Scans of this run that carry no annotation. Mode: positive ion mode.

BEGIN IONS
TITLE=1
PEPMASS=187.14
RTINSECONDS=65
114.0915 100
55.9351 11
142.9502 11
105.9350 7
128.9508 6
79.0218 6
88.0220 6
163.9402 6
135.9451 4
118.9426 4
115.0949 4
90.9480 3
61.0113 3
150.9510 2
END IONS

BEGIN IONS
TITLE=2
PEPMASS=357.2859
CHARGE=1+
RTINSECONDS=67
227.1751 100
114.0915 97
244.2017 54
357.2858 40
340.2581 35
131.1178 31
209.1646 24
96.0812 14
339.2753 12
322.2480 10
226.1913 7
228.1786 5
113.1073 5
245.2054 2
END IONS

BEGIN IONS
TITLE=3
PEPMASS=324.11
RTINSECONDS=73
228.9277 100
246.9384 97
245.9308 97
263.9421 87
294.1781 25
230.9070 17
61.0113 17
212.8954 16
134.9562 13
208.8823 12
END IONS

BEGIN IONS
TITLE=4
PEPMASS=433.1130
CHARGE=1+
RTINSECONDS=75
107.0494 100
309.0755 38
231.0286 33
165.0181 33
177.0181 32
219.0284 30
281.0806 28
239.0699 20
267.0650 19
173.0233 15
249.0392 13
139.0388 12
301.0704 12
183.0283 11
END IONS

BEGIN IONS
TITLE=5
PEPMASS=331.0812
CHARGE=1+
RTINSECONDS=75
107.0494 100
195.0287 83
257.0805 42
239.0702 26
285.0754 22
191.0338 22
173.0232 15
267.0650 14
313.0701 10
85.0286 7
135.0441 6
151.0390 5
177.0179 5
196.0321 4
END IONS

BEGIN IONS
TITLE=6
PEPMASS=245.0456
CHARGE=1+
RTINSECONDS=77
159.0084 100
185.9642 90
167.9538 60
166.9950 35
185.0058 34
109.0262 23
134.9195 21
157.0115 19
107.0495 17
149.9433 16
212.8968 14
230.9075 13
88.9530 12
150.9513 12
END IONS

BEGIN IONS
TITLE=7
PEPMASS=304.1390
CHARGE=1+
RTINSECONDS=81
142.0862 100
184.0967 94
85.0289 76
97.0288 47
114.0916 20
69.0704 20
208.0964 18
109.0287 14
127.0388 12
69.0341 12
71.0861 11
103.0394 11
60.0450 10
250.1060 8
END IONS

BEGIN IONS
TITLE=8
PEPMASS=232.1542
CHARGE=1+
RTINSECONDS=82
114.0915 100
214.1435 25
132.1019 19
55.0549 6
101.0598 5
96.0812 5
115.0948 5
115.0756 4
69.0704 4
215.1467 3
83.0495 3
97.0649 2
79.0216 2
79.0546 1
END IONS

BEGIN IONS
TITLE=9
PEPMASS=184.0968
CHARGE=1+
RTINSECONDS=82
69.0705 100
184.0968 25
60.0451 18
86.0241 18
97.0650 7
156.9757 6
138.0913 6
99.0443 5
156.1022 5
71.0861 5
160.9168 5
113.9640 4
102.9482 3
155.9745 2
END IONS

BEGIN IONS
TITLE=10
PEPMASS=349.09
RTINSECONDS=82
185.0419 100
187.0369 34
349.0884 12
262.0636 6
END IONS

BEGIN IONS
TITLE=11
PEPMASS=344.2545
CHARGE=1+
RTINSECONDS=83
114.0915 100
227.1751 34
131.1178 18
228.1592 14
244.2016 13
326.2432 12
327.2259 10
89.0600 9
96.0810 5
214.1431 3
133.0855 2
115.0947 2
226.1904 2
79.0217 2
END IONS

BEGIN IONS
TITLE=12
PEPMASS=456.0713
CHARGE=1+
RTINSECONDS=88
91.0546 100
325.0368 74
186.9686 25
223.0047 24
198.9688 23
234.9876 21
173.9607 21
295.0258 20
197.9610 19
144.9582 18
215.9717 18
245.9817 16
216.9789 15
169.9660 15
END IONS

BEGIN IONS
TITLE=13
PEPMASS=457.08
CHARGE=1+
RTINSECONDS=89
325.0364 100
91.0546 86
234.9888 47
223.0054 22
198.9685 21
169.9657 20
187.9765 9
186.9687 9
219.0101 8
215.9716 8
216.9786 8
326.0412 8
173.9606 8
158.9731 8
END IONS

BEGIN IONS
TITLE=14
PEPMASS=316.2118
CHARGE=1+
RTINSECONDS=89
102.0916 100
123.1168 23
62.0607 7
81.0704 6
316.2112 4
115.0393 2
128.1074 2
84.0811 2
61.0113 1
114.0915 1
198.9043 1
95.1249 1
END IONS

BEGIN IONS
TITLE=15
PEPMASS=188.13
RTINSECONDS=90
114.0915 100
144.9473 12
88.0219 11
79.0216 7
165.0063 5
115.0950 3
137.0114 3
83.0860 2
61.0111 2
65.9056 2
145.1018 2
164.9846 1
95.0854 1
119.0852 1
END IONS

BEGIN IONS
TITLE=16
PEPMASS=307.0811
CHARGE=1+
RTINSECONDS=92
161.0593 100
147.0439 74
189.0543 72
201.0545 58
191.0335 40
173.0594 29
215.0699 24
121.0281 23
199.0747 22
133.0648 19
177.0546 17
213.0541 17
229.0496 16
197.0601 14
END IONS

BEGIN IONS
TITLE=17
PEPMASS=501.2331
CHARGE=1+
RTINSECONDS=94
125.0598 100
207.1380 85
97.0286 57
85.0289 57
123.1169 48
69.0340 45
115.0393 30
109.1015 24
225.1484 22
239.0908 16
189.1273 8
208.1406 8
57.0341 7
151.0755 7
END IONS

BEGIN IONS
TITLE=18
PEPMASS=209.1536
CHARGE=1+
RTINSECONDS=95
109.0650 100
99.0444 21
153.0910 17
95.0495 10
203.9383 8
133.1012 6
209.1535 6
135.0805 5
191.1429 5
57.0706 5
173.1325 4
185.9276 4
110.0683 4
81.0703 4
END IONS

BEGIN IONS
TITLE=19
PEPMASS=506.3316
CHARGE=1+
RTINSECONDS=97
506.3311 100
122.9872 1
459.3006 1
137.0530 1
293.3430 1
64.8883 1
379.9784 1
END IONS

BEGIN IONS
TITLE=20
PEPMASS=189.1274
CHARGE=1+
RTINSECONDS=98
189.1272 100
171.1166 83
156.0933 38
147.1167 27
145.1010 25
119.0856 21
159.1170 15
144.9472 13
147.0804 11
174.1036 10
105.0703 9
133.1015 7
79.0218 6
172.1197 6
END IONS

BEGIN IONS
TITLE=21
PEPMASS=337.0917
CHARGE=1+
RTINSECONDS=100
191.0699 100
177.0544 75
219.0652 62
231.0647 51
64.0159 49
215.0696 28
207.0651 27
243.0650 26
214.0620 24
217.0489 23
229.0856 23
169.0645 20
197.0594 20
203.0700 20
END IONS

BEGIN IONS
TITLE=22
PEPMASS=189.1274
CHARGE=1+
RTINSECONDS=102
189.1273 100
171.1166 92
156.0932 35
145.1010 24
147.1169 21
159.1168 17
119.0856 16
144.9471 14
133.1013 9
174.1037 9
147.0808 8
79.0215 8
105.0701 8
143.0854 6
END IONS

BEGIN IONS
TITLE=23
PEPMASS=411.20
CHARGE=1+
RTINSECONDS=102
411.1979 100
393.1861 14
357.3752 4
292.6812 4
245.8310 4
78.8718 4
END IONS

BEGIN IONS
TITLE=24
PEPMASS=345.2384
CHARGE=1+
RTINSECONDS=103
114.0915 100
228.1591 56
327.2274 20
132.1020 18
245.1853 13
64.0968 10
227.1750 8
96.0810 5
64.0931 4
229.1625 4
214.1434 3
69.0703 3
195.1498 2
97.0651 2
END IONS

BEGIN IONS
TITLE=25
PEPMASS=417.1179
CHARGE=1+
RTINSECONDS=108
219.0285 100
231.0285 38
261.0391 33
165.0180 30
297.0761 22
285.0752 22
191.0336 20
147.0440 14
243.0288 12
177.0182 12
339.0860 12
249.0388 10
183.0286 9
351.0860 9
END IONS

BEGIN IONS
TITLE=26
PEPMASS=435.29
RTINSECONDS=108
195.0287 100
435.2938 81
219.0285 52
231.0285 39
165.0180 36
261.0392 27
285.0754 23
191.0341 14
297.0760 12
64.0609 11
243.0289 11
249.0385 10
147.0440 10
177.0181 8
END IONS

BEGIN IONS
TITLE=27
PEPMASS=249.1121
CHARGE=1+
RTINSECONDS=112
249.1118 100
159.0803 77
187.0753 53
204.0780 37
189.0909 32
131.0855 32
231.1016 26
161.0962 25
129.0700 23
157.0646 21
171.0803 20
188.9248 15
216.0781 15
170.9142 12
END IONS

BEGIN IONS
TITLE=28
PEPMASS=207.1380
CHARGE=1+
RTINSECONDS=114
85.0288 100
123.1169 77
207.1377 32
149.0960 26
184.9691 26
109.1014 19
189.1271 14
147.1166 14
121.1012 12
125.0597 12
119.0857 8
107.0858 8
147.0802 8
81.0703 7
END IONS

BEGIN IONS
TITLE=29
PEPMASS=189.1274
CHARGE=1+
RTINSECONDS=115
189.1271 100
171.1166 76
156.0932 32
147.1167 32
145.1011 23
119.0856 17
144.9472 14
159.1168 12
174.1035 11
147.0804 11
105.0703 9
79.0217 9
133.1008 8
131.0853 7
END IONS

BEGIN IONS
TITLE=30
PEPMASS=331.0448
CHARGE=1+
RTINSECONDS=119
299.0182 100
331.0443 54
316.0209 49
271.0233 15
300.0222 11
317.0240 5
253.0128 2
63.9294 2
300.9973 2
283.9941 2
315.0138 1
272.0263 1
END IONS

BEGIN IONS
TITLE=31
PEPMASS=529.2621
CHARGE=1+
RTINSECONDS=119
529.2613 100
335.0948 10
397.2202 3
65.9028 3
466.9623 2
65.9059 2
65.8975 2
293.3542 2
211.2013 2
217.0277 2
END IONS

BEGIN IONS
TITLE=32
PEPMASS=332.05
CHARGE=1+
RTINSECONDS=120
299.0184 100
316.0211 53
300.0219 37
332.0479 20
271.0235 18
317.0244 17
272.0269 5
301.0256 3
253.0126 3
300.9967 2
283.9952 2
318.0263 2
63.9527 2
END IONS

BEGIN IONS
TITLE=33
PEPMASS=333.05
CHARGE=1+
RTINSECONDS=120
300.0218 100
317.0245 53
301.0242 31
333.0500 18
318.0266 17
272.0268 17
299.0188 9
273.0294 3
271.0227 3
316.0207 3
254.0168 3
302.0286 2
302.0001 2
284.9979 2
END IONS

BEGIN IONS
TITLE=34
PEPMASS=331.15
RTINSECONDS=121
299.0184 100
316.0212 51
271.0232 15
300.0227 14
317.0245 5
64.9663 2
253.0131 2
272.0280 1
300.9973 1
283.9948 1
137.0596 1
END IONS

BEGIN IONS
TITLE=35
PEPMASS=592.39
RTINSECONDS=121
89.0601 100
64.7393 52
133.0860 25
461.7850 7
136.5440 6
57.5313 6
406.6288 5
76.3383 5
END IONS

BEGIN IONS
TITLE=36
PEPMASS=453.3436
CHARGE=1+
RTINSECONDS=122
209.1647 100
210.1490 96
100.1124 90
453.3434 58
226.1915 29
435.3331 26
326.2799 23
182.1541 21
336.2282 20
139.0865 11
228.1591 9
114.0914 9
227.1751 8
128.0708 8
END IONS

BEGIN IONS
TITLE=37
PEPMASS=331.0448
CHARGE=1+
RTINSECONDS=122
299.0182 100
331.0444 54
316.0209 52
271.0233 15
300.0226 9
317.0245 4
151.0752 3
137.0598 3
101.0600 3
111.0442 3
83.0495 1
END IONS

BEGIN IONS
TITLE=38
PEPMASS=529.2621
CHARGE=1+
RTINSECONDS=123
529.2590 100
157.0074 12
335.0938 6
175.0179 6
145.0072 4
199.0180 3
155.8727 3
114.9001 3
362.0433 3
418.7142 3
END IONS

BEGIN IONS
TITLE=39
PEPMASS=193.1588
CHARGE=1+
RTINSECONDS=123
193.1585 100
175.1479 65
107.0857 62
135.1167 60
133.1011 46
95.0858 33
109.1014 32
119.0856 32
83.0495 32
109.0650 31
81.0703 31
123.1168 27
123.0805 26
137.0961 25
END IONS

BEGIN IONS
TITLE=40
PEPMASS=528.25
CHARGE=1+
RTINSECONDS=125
528.2499 100
335.0934 14
65.8891 10
157.0081 5
175.0182 4
275.0736 4
163.0177 3
523.0491 3
395.1990 3
366.1179 3
178.1156 2
57.9280 2
68.0438 2
END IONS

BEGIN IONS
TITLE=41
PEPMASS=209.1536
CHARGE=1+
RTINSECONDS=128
109.0650 100
99.0444 23
153.0909 17
95.0495 11
203.9382 10
133.1012 7
191.1429 6
135.0804 5
110.0684 5
209.1532 5
71.0497 5
173.1326 5
151.1118 5
81.0704 4
END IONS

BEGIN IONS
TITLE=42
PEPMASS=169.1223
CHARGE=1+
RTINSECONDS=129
127.1118 100
111.0806 88
109.1014 69
169.1218 11
159.0064 8
128.9510 7
61.0112 7
153.8936 6
57.0705 6
124.1123 6
141.0546 5
150.9510 5
128.1153 5
67.0548 4
END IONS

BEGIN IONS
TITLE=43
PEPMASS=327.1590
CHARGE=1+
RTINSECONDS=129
114.0915 100
137.0596 17
163.0751 12
227.1751 10
131.1177 9
244.2017 7
133.0649 6
197.1648 4
207.0281 3
89.0599 3
228.1582 3
131.0491 3
151.0751 1
225.0396 1
END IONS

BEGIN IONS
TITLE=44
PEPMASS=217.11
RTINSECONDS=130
157.0108 100
155.0701 34
111.0443 18
173.0806 14
61.0113 12
139.0003 7
83.0495 5
101.0600 5
55.0548 4
174.9850 3
79.0215 3
89.0600 3
129.0545 3
64.9802 2
END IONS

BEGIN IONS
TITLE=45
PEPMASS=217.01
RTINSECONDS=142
114.0915 100
157.0109 83
61.0113 10
115.0949 9
139.0000 6
155.0706 4
57.0706 3
132.1017 3
85.0653 3
174.9845 3
111.0442 3
79.0217 2
199.0034 1
END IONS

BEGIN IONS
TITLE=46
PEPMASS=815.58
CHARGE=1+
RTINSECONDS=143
815.5799 100
64.2050 4
END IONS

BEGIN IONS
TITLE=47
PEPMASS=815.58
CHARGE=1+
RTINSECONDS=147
815.5795 100
613.7926 1
369.7500 1
376.7304 1
648.6033 1
103.0783 1
END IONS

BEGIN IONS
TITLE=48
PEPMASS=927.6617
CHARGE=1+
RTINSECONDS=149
927.6611 100
64.5774 2
END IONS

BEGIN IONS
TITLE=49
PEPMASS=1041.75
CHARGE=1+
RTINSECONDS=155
1041.7479 100
1040.7455 86
1040.2886 1
END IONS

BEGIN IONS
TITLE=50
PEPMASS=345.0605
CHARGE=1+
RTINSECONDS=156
313.0339 100
330.0366 97
345.0601 73
314.0391 17
285.0390 13
315.0130 13
331.0398 10
329.0292 6
312.0260 3
286.0449 3
301.0338 3
299.0190 1
316.0177 1
270.0158 1
END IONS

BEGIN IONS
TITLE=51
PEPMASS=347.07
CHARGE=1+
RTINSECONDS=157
314.0373 100
331.0400 96
315.0408 33
332.0419 31
347.0656 24
316.0152 14
286.0423 14
313.0326 12
330.0342 9
287.0462 4
317.0190 4
285.0381 3
316.0462 2
63.9849 2
END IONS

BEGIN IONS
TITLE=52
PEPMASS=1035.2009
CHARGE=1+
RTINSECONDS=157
529.0952 100
367.0411 64
185.0419 19
530.0959 7
345.0594 6
128.1655 5
826.4701 5
END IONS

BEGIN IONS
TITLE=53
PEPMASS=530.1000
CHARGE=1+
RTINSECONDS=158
440.0320 100
414.0157 68
145.0074 48
159.0228 38
468.0255 38
390.0174 32
114.0916 30
163.0179 28
432.0275 28
121.0079 23
187.0184 21
426.0145 18
147.0238 18
177.0333 10
END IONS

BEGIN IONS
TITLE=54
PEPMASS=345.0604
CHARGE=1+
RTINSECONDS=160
114.0915 100
313.0337 68
330.0364 62
345.0599 41
314.0378 28
331.0400 21
285.0397 9
315.0126 9
228.1595 7
115.0948 5
209.1648 5
96.0810 5
69.0704 5
315.0443 3
END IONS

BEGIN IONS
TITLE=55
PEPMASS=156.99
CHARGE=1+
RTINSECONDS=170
125.0024 100
106.9921 94
115.9641 43
97.0078 30
78.9974 18
74.9380 12
126.9553 7
133.9744 7
116.0052 6
61.0112 5
53.9397 5
92.9484 4
133.9499 4
110.0714 3
END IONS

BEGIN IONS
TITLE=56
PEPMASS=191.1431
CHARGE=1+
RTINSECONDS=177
191.1427 100
109.1013 66
107.0857 61
121.1012 57
173.1322 50
131.0855 41
133.1011 34
135.0804 34
71.0497 30
147.1166 27
105.0701 20
149.1323 19
123.0804 18
85.0652 13
END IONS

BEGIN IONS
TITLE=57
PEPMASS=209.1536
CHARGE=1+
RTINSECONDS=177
109.0650 100
151.1116 75
191.1428 67
135.0804 30
203.9382 29
209.1533 28
107.0859 19
109.1013 18
186.9274 18
173.1324 17
133.1011 16
121.1013 15
185.9276 14
149.1327 14
END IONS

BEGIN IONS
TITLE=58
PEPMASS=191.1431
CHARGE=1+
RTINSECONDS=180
191.1428 100
109.1013 80
135.0803 66
173.1322 53
107.0857 43
131.0855 39
121.1012 33
133.1009 25
71.0496 19
147.1167 19
109.0648 18
123.0805 17
149.0959 16
61.0112 16
END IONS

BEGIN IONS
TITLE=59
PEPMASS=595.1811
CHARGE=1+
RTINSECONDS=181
147.0438 100
309.0750 21
337.0705 16
209.0437 14
189.0542 9
287.0918 7
167.0339 7
64.9107 5
233.0442 5
179.0341 4
355.0801 4
148.0475 4
119.0492 3
64.9069 2
END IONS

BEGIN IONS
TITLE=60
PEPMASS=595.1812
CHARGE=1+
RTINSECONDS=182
147.0439 100
309.0751 16
337.0697 15
209.0442 13
148.0475 13
167.0340 8
189.0542 8
310.0778 5
287.0912 5
338.0736 5
179.0340 4
233.0451 2
119.0491 2
65.8881 2
END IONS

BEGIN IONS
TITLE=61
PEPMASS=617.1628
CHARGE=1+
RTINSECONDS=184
497.1042 100
65.9914 33
453.1111 14
333.0600 12
498.1068 11
147.0437 10
143.0315 10
114.0917 8
179.0340 7
79.0215 7
471.1237 7
590.1315 7
117.0714 6
96.0148 5
END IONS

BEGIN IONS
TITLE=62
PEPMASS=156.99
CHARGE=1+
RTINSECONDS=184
125.0025 100
106.9922 90
115.9642 44
97.0079 29
78.9974 17
74.9380 14
133.9744 7
126.9554 7
61.0113 5
92.9484 4
116.0053 4
53.9397 3
133.9498 3
72.9377 2
END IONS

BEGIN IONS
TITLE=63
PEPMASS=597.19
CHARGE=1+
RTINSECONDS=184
147.0439 100
148.0471 40
209.0446 12
310.0780 12
309.0749 10
338.0733 10
167.0336 6
210.0476 6
337.0698 6
233.0438 5
149.0495 5
119.0489 4
179.0337 4
311.0828 4
END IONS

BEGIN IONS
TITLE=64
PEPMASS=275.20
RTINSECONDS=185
275.2005 100
133.1009 75
105.0700 64
147.1166 62
119.0856 50
161.1323 38
69.0703 32
95.0860 29
91.0544 28
81.0704 24
65.8921 20
159.1169 14
145.1010 13
79.0216 12
END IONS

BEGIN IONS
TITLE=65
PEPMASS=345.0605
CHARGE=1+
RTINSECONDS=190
313.0336 100
330.0363 96
345.0597 75
314.0388 15
315.0127 14
285.0390 13
331.0397 9
329.0288 6
312.0273 3
301.0336 3
286.0446 3
302.0390 2
316.0180 2
270.0148 2
END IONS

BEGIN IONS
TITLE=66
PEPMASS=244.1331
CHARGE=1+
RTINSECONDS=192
244.1328 100
188.0703 40
202.0859 13
199.1118 9
227.1065 5
189.0736 4
184.9689 3
69.0339 3
166.9948 2
181.1010 2
171.1167 2
185.0055 1
203.0883 1
209.0959 1
END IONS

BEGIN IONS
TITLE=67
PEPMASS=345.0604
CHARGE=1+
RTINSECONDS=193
330.0370 100
313.0336 99
345.0590 69
64.9950 27
314.0387 16
315.0129 9
285.0383 8
331.0398 6
244.8446 4
250.8937 3
230.9815 3
END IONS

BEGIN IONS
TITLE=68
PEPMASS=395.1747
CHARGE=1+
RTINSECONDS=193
98.0966 100
311.1165 53
182.1536 16
312.1196 5
99.1000 4
96.0809 3
395.1722 3
57.0705 2
294.0877 2
293.1056 2
85.0651 2
329.1982 2
214.0284 1
END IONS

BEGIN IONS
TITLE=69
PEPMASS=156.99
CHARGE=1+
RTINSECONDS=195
125.0025 100
106.9921 97
115.9642 49
97.0079 31
78.9975 18
74.9380 15
133.9745 9
126.9555 6
92.9485 4
53.9398 4
61.0112 4
116.0053 3
133.9501 3
72.9377 3
END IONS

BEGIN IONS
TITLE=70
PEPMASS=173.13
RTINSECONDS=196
173.1322 100
131.0855 45
145.1008 16
158.1095 12
149.9404 12
131.9296 12
132.9547 10
150.0140 9
148.9771 8
122.0193 8
150.9655 6
130.9664 6
149.9787 5
90.9035 5
END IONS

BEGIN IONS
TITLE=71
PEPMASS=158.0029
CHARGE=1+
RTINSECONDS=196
106.9921 100
125.0025 91
128.9507 35
97.0079 27
55.9350 27
78.9974 19
135.9452 16
115.9641 10
146.9612 9
117.9595 6
90.9480 6
107.9506 5
153.9556 5
72.9376 4
END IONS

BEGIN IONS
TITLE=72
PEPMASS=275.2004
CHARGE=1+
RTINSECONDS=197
275.2001 100
133.1010 97
105.0701 76
119.0855 75
147.1167 62
81.0703 39
93.0701 38
95.0859 35
91.0545 34
145.1010 34
107.0857 30
159.1166 28
67.0549 25
121.1011 23
END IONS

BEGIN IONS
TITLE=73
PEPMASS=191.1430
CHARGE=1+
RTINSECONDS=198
135.0803 100
191.1427 58
173.1325 28
107.0857 22
121.1012 15
133.1011 14
150.9511 14
131.0856 14
105.9632 13
61.0112 13
147.1166 13
95.0859 12
109.1014 11
145.1011 10
END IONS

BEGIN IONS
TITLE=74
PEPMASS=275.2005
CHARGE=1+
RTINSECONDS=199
133.1011 100
105.0701 84
119.0856 74
275.1999 69
147.1167 62
91.0546 50
81.0703 42
107.0857 39
93.0702 36
67.0548 32
145.1011 30
95.0857 29
131.0855 29
69.0704 28
END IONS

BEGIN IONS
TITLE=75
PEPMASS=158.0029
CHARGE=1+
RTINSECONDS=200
106.9922 100
125.0025 91
128.9507 33
97.0079 27
55.9351 26
78.9975 19
135.9453 15
115.9642 11
146.9611 8
117.9596 7
90.9480 5
107.9506 5
72.9377 5
153.9557 5
END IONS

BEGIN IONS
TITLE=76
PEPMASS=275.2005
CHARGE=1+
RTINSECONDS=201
133.1011 100
275.2002 79
119.0856 69
105.0701 68
147.1167 60
81.0703 43
91.0546 39
93.0702 36
107.0857 36
145.1009 30
67.0548 29
131.0855 26
95.0858 26
79.0547 23
END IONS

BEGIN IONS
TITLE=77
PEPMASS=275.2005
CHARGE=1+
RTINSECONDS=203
133.1011 100
119.0855 97
105.0701 95
147.1167 83
275.2000 74
81.0703 69
91.0546 66
93.0703 58
107.0858 48
95.0859 47
121.1011 43
79.0547 37
145.1010 35
131.0853 34
END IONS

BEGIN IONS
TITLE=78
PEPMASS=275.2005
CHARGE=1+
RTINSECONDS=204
275.2005 100
133.1011 87
119.0857 77
147.1167 77
105.0701 74
81.0704 51
91.0546 45
93.0703 40
95.0859 36
145.1012 31
107.0859 30
131.0854 29
67.0549 28
69.0705 26
END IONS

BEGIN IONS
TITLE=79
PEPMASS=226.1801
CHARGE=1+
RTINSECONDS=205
180.1745 100
83.0860 83
81.0703 63
163.1479 62
95.0858 58
97.1015 51
107.0857 44
121.1013 44
69.0704 31
226.1799 29
67.0548 24
55.0549 24
57.0706 22
93.0703 21
END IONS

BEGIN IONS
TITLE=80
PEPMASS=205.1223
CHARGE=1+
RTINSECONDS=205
145.1010 100
147.0802 65
163.1116 44
119.0855 27
121.1014 18
105.0701 12
187.1122 12
84.9601 10
159.1167 9
205.1224 9
93.0703 9
146.1044 8
81.0702 7
109.0650 5
END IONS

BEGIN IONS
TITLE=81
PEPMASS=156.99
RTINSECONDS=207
125.0025 100
106.9921 96
115.9641 57
97.0078 31
78.9974 19
74.9380 18
133.9744 9
126.9554 7
92.9483 5
53.9397 4
61.0112 4
72.9376 3
116.0053 3
133.9497 3
END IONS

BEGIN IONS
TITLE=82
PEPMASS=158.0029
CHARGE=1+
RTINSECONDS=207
106.9921 100
125.0025 90
128.9507 31
97.0079 28
55.9350 25
78.9974 19
135.9452 15
115.9642 13
146.9611 8
117.9595 8
90.9480 5
107.9506 5
74.9380 4
153.9556 4
END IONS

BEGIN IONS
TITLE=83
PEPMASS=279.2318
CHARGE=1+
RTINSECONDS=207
95.0858 100
81.0703 95
67.0548 64
149.0233 53
109.1013 52
69.0704 35
121.1011 28
93.0702 26
123.1169 25
135.1169 24
107.0856 23
79.0545 18
147.1166 16
83.0859 16
END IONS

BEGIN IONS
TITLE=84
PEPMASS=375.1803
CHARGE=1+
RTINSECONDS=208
137.0596 100
167.0702 40
163.0751 30
131.0489 12
168.0781 9
107.0493 7
151.0748 6
135.0804 5
133.0654 5
65.8886 3
193.0864 3
161.0594 2
175.0754 2
79.0547 2
END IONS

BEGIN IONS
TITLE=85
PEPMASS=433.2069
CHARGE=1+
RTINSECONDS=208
155.0701 100
111.0443 23
173.0807 19
83.0496 9
217.1067 7
127.0754 6
55.0549 6
156.0736 6
129.0548 4
101.0599 3
83.0859 3
113.0598 2
73.0289 2
89.0238 1
END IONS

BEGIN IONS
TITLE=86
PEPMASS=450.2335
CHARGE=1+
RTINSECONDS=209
155.0701 100
173.0807 23
217.1067 19
111.0442 13
433.2066 6
389.1790 4
156.0733 4
127.0752 4
83.0495 2
64.0975 2
261.1339 2
83.0858 2
199.0960 2
129.0543 1
END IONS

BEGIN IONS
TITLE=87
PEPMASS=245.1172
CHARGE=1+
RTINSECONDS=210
199.1116 100
227.1063 59
245.1170 44
69.0341 33
171.1167 28
181.1009 25
209.0955 25
166.9956 16
157.1011 16
172.0881 16
184.0885 15
143.0853 14
185.9643 13
212.0828 12
END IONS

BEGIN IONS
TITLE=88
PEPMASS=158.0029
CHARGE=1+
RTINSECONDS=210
106.9921 100
125.0025 89
128.9507 30
97.0079 26
55.9351 23
78.9975 19
135.9452 14
115.9642 11
146.9611 7
117.9596 6
90.9480 5
107.9506 5
153.9557 4
74.9380 4
END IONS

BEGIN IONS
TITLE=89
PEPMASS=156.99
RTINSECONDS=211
125.0025 100
106.9921 96
115.9642 56
97.0079 31
78.9975 18
74.9380 17
133.9745 8
126.9554 6
92.9484 5
53.9398 4
61.0113 3
116.0052 3
133.9498 2
110.0716 2
END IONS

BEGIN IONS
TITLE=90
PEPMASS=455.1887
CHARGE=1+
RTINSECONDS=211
455.1880 100
64.2097 19
405.6762 2
111.4486 1
209.4540 1
79.3751 1
95.2192 1
58.7534 1
77.3596 1
117.4146 1
59.7334 1
END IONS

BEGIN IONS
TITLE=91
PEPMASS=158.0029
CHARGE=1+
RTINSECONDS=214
106.9922 100
125.0026 88
128.9508 31
97.0079 29
55.9351 23
78.9975 19
135.9452 14
115.9642 12
117.9596 8
146.9612 7
90.9481 5
74.9381 5
107.9506 5
153.9557 4
END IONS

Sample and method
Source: Euphorbiaceae
Acquired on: Q-Exactive Plus
Preparation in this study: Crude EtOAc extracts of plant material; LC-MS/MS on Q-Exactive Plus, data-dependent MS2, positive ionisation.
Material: plant crude extract
Extract: ethyl acetate
Method: Q-Exactive Plus, ddMS2, positive mode
Setting: New Caledonia
Data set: New Caledonian Euphorbiaceae part2
